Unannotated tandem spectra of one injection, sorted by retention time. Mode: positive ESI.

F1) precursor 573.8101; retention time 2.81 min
strong (>30%): 474.743 475.245
medium (5-30%): 120.080 171.149 199.142 215.139 230.112 344.179 426.214 475.746
weak (<5%): 116.070 118.083 183.148 229.154

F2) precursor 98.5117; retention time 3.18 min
strong (>30%): 87.003 96.009
medium (5-30%): 77.998 86.005 87.063 97.009

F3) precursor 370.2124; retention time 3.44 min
strong (>30%): 178.059 273.134 301.126
medium (5-30%): 124.094 155.125 205.960 215.079 217.075 229.155 242.087 242.142 274.129 297.924 366.050

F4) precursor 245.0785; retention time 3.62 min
strong (>30%): 245.077
medium (5-30%): 120.080 124.083 133.098 140.991 154.074 161.071 162.004 169.991 172.112 196.090 234.084 239.054 240.977

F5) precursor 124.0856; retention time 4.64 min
strong (>30%): 124.085
medium (5-30%): 84.960 106.070 111.019 120.958
weak (<5%): 79.051 83.059

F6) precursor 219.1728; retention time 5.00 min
strong (>30%): 219.176
medium (5-30%): 106.065 118.964 122.073 136.063 158.890 159.011 171.988 176.948 176.981 188.921 189.998 195.019 205.109

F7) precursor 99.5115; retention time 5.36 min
strong (>30%): 88.004 96.009 97.009
medium (5-30%): 74.932 98.004

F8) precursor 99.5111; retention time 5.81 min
strong (>30%): 88.004 89.002 96.011 96.981 97.006 97.027
medium (5-30%): 98.007

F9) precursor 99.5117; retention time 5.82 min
strong (>30%): 87.994 97.007
medium (5-30%): 83.083 96.009

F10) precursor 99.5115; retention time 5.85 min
strong (>30%): 97.009
medium (5-30%): 76.934 88.021 98.002

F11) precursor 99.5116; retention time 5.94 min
strong (>30%): 97.010
medium (5-30%): 88.006 98.009

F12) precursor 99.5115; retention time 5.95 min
strong (>30%): 88.005 89.003 97.010
medium (5-30%): 79.053 87.004 98.008

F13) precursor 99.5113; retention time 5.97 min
strong (>30%): 88.003 97.008
medium (5-30%): 88.028 88.999 92.949 93.003 98.006

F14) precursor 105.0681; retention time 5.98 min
strong (>30%): 105.069
medium (5-30%): 79.054 103.055

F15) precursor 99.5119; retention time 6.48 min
strong (>30%): 88.004 97.010
medium (5-30%): 78.995 82.063 87.006 87.868 89.002 90.003 93.948 96.015 98.008

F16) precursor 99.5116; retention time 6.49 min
strong (>30%): 97.010
medium (5-30%): 88.003 98.008

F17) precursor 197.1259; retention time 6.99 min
strong (>30%): 197.126
medium (5-30%): 98.057 110.081 117.925 154.063 155.068 169.110 170.137 178.097 179.178 190.989 192.193 193.982
weak (<5%): 111.879

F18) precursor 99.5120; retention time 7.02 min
strong (>30%): 88.005 89.001 97.008
medium (5-30%): 95.921 98.011

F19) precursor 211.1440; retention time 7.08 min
strong (>30%): 211.146
medium (5-30%): 86.092 98.058 125.090 156.136 158.065 166.080 168.087 194.942 199.068

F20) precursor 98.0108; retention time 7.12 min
strong (>30%): 74.939 77.502 98.012

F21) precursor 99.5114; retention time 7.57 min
strong (>30%): 97.009
medium (5-30%): 88.003 92.947
weak (<5%): 98.011

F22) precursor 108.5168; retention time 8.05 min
strong (>30%): 88.005 95.510 100.507 103.654 108.517

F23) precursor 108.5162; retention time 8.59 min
strong (>30%): 77.996 88.005 98.006 98.860

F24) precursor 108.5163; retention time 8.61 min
strong (>30%): 106.010 108.516

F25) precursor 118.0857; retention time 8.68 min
strong (>30%): 118.084
medium (5-30%): 76.932 95.949
weak (<5%): 94.943

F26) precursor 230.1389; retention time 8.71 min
strong (>30%): 87.977 148.088 161.065 162.906 183.964 184.888 189.114 191.095
medium (5-30%): 125.080 161.095 202.890

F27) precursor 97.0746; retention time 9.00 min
strong (>30%): 97.075
medium (5-30%): 96.043 96.053

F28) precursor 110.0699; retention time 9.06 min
strong (>30%): 110.070
medium (5-30%): 83.057 88.004 97.009 97.036 98.007 106.013

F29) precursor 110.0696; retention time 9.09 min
strong (>30%): 97.009 110.071
medium (5-30%): 88.004 98.002 106.013
weak (<5%): 105.995 106.107

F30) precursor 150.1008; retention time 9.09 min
strong (>30%): 150.098
medium (5-30%): 80.043 107.055 108.056 111.053 134.053 134.071

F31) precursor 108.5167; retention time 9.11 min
strong (>30%): 91.273

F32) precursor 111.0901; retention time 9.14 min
strong (>30%): 97.007 106.013 111.091
medium (5-30%): 80.995 88.001 98.003 105.901 107.012
weak (<5%): 85.076 92.998 96.053

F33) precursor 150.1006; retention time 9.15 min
strong (>30%): 150.103
medium (5-30%): 80.948 92.049 109.075 110.072 118.964

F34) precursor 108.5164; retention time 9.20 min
strong (>30%): 80.039 93.050

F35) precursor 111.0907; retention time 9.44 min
strong (>30%): 97.009 111.089
medium (5-30%): 78.998 88.008 98.008 106.014 107.014
weak (<5%): 91.053

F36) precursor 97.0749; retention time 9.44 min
strong (>30%): 97.077
medium (5-30%): 96.057 96.073

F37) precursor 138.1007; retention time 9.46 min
strong (>30%): 138.101
medium (5-30%): 80.945 83.061 96.080 121.043 122.080
weak (<5%): 120.077

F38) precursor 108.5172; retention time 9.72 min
strong (>30%): 92.050 93.056

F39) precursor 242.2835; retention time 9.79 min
strong (>30%): 242.286
medium (5-30%): 107.966 133.976 158.073 173.090 184.099 185.095 196.109 199.147 199.230 200.232 212.095 225.114 227.089

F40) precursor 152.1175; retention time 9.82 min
strong (>30%): 152.117
medium (5-30%): 94.065 109.072 110.077 111.066 118.962 123.075 123.094 124.061 125.087 135.089 136.090 138.104

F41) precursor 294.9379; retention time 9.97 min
strong (>30%): 90.975 158.964
medium (5-30%): 130.156 131.077 139.096 157.048 159.966 165.065 212.114 213.111 222.167 226.951 256.142 293.154

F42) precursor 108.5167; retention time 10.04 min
strong (>30%): 87.004 96.009 97.008 106.014
medium (5-30%): 77.999 88.001 105.015
weak (<5%): 86.009 87.040 90.949 94.989 95.014 98.010 107.014

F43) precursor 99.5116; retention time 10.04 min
strong (>30%): 88.003 97.009
medium (5-30%): 87.003 96.009 98.006
weak (<5%): 74.936 89.002

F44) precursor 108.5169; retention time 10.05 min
strong (>30%): 87.004 96.008
medium (5-30%): 86.006 88.004 95.010 97.009 98.010 99.013 105.014
weak (<5%): 78.001 87.072 88.023 106.014

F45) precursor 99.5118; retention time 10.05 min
strong (>30%): 87.003 88.004 96.009 97.009
medium (5-30%): 78.999 88.023 98.008
weak (<5%): 74.937 89.000 90.943

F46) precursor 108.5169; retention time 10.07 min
strong (>30%): 87.003 96.009
medium (5-30%): 77.999 86.005 95.012 97.010 105.014
weak (<5%): 88.007 90.949 98.016 99.946 106.012 106.035

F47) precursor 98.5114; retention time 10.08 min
strong (>30%): 87.004 96.008
medium (5-30%): 86.005 88.004 90.949 97.010
weak (<5%): 78.999

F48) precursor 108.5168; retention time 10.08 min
strong (>30%): 87.003 96.009
medium (5-30%): 95.012 105.013
weak (<5%): 99.012 99.948

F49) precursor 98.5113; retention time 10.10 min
strong (>30%): 87.004 96.009
medium (5-30%): 77.998 97.009
weak (<5%): 78.998 86.006 88.005 88.023 90.948 95.011

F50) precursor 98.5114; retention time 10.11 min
strong (>30%): 87.004 96.009
medium (5-30%): 97.010
weak (<5%): 77.999 86.008 88.004 90.947 95.013

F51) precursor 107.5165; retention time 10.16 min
strong (>30%): 86.005 87.002 95.009 96.007
medium (5-30%): 86.981 88.931 94.011 97.029 105.010

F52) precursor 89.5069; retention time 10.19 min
strong (>30%): 87.003
weak (<5%): 77.998 86.006

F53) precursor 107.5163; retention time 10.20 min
strong (>30%): 86.006 87.004 95.012 96.009
medium (5-30%): 74.999 88.934 88.952 94.010 94.890 94.990 97.012 97.027 97.949 104.016

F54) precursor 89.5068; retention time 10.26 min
strong (>30%): 87.004
weak (<5%): 77.998 86.005

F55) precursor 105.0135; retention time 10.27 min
strong (>30%): 79.053 88.930 89.965 90.018 93.012 96.009 98.010 100.028 103.052

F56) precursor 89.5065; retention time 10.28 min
strong (>30%): 87.003
medium (5-30%): 77.998
weak (<5%): 86.006

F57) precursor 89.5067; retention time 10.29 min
strong (>30%): 87.003
weak (<5%): 77.998 86.007

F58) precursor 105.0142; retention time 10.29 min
strong (>30%): 79.051 81.033 88.933 90.964 94.944 103.055

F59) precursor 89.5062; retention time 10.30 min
strong (>30%): 87.004
weak (<5%): 77.998 86.006

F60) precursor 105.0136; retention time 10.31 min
strong (>30%): 79.056 90.945 95.006 103.020 103.056
medium (5-30%): 99.003

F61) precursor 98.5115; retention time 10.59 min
strong (>30%): 87.004 96.007
medium (5-30%): 86.005
weak (<5%): 77.003 86.021 88.004 90.947 96.071 96.094 96.124

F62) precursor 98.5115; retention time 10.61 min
strong (>30%): 87.004 96.009
medium (5-30%): 78.000 90.946
weak (<5%): 86.006 88.017 95.011 96.123 97.008

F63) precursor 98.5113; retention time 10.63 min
strong (>30%): 87.003 96.009
medium (5-30%): 88.004
weak (<5%): 77.998 78.028 78.998 86.007 90.946 95.007 96.073

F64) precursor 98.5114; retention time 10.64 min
strong (>30%): 87.003 96.009
medium (5-30%): 77.999 90.941
weak (<5%): 82.993 86.007 86.940 86.973 87.119 90.012 95.984 97.005

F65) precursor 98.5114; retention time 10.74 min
strong (>30%): 87.003 96.009
medium (5-30%): 77.012 86.008 88.023 90.954

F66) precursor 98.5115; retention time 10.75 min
strong (>30%): 87.003 96.008
medium (5-30%): 86.005
weak (<5%): 82.065 90.945 95.005

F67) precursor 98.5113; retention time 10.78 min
strong (>30%): 87.003 96.009
medium (5-30%): 78.000 88.002
weak (<5%): 86.000 86.912 90.944

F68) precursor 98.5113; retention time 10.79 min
strong (>30%): 87.004 96.009
medium (5-30%): 90.951
weak (<5%): 87.079

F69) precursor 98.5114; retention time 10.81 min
strong (>30%): 87.003 96.010
medium (5-30%): 77.000 86.008 90.947 97.008
weak (<5%): 96.116

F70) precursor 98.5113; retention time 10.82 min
strong (>30%): 87.003 96.009
medium (5-30%): 77.996 96.053 97.009
weak (<5%): 96.101

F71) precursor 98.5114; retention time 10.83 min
strong (>30%): 87.004 96.009
medium (5-30%): 90.981

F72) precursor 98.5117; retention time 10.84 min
strong (>30%): 87.005 96.009

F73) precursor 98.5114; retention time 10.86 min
strong (>30%): 78.000 87.004 96.008
medium (5-30%): 78.033 88.008 90.948 95.009

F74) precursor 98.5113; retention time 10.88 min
strong (>30%): 87.003 96.007
medium (5-30%): 77.998 86.008 87.996 90.948 95.009 96.096 97.008
weak (<5%): 95.862

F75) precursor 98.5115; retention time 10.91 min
strong (>30%): 87.003 96.007
medium (5-30%): 77.995 86.006 88.023 90.943 95.015

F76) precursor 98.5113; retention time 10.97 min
strong (>30%): 87.005 96.008
medium (5-30%): 78.000 90.945

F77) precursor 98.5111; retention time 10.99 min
strong (>30%): 87.004 96.009
medium (5-30%): 80.013 88.006 97.008

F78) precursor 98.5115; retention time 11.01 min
strong (>30%): 87.004 96.009
medium (5-30%): 90.946 95.007 97.009
weak (<5%): 86.982

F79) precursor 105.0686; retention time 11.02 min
strong (>30%): 105.068
medium (5-30%): 79.055

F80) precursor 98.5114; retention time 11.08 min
strong (>30%): 87.005 96.009
medium (5-30%): 78.000 87.028 87.084 88.004 89.037 90.945

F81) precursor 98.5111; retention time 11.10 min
strong (>30%): 87.002 96.008
medium (5-30%): 79.018 88.024 95.011 97.008
weak (<5%): 80.978 88.947

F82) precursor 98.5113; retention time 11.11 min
strong (>30%): 87.004 96.010
medium (5-30%): 77.999 82.996 90.947 95.011
weak (<5%): 89.015

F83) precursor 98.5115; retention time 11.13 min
strong (>30%): 87.004 96.007
medium (5-30%): 79.017 86.945 87.107 88.020 89.942 97.006
weak (<5%): 77.996 88.952 95.010

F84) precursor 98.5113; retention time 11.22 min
strong (>30%): 87.002 96.009
medium (5-30%): 78.002 86.948 88.003 90.946

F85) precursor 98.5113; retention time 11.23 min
strong (>30%): 87.003
medium (5-30%): 86.004 90.951 96.008
weak (<5%): 97.005

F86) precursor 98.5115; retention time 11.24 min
strong (>30%): 87.003 96.010
medium (5-30%): 74.933 81.939 86.005 90.950 95.013 97.008

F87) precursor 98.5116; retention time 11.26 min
strong (>30%): 87.003 96.008
medium (5-30%): 77.997 82.994 86.006 90.945
weak (<5%): 96.080

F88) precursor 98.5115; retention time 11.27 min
strong (>30%): 87.003 96.009
medium (5-30%): 77.998 95.013
weak (<5%): 79.018 90.941

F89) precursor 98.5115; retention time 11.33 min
strong (>30%): 87.003 96.008
medium (5-30%): 77.998 79.017 86.002 88.956 90.945 95.009 95.972 97.007

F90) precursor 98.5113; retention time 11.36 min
strong (>30%): 87.004 96.009
medium (5-30%): 77.988 77.999 89.965 97.010
weak (<5%): 94.078

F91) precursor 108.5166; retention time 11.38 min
strong (>30%): 87.003 96.009
medium (5-30%): 86.006 95.010 99.011 105.015
weak (<5%): 86.079 87.041 87.093 90.904 96.094 97.020 104.017 106.012

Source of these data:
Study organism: Escherichia coli
Instrument: maXis 4G
Preparation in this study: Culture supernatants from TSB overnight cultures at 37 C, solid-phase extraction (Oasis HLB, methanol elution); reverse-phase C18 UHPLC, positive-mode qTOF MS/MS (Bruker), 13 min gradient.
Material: culture supernatant
Medium: tryptic soy broth
Extract: solid-phase extraction, methanol eluate
Data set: AMG Bloom Attack
Tags: bacteria, cultures, bloom
MassIVE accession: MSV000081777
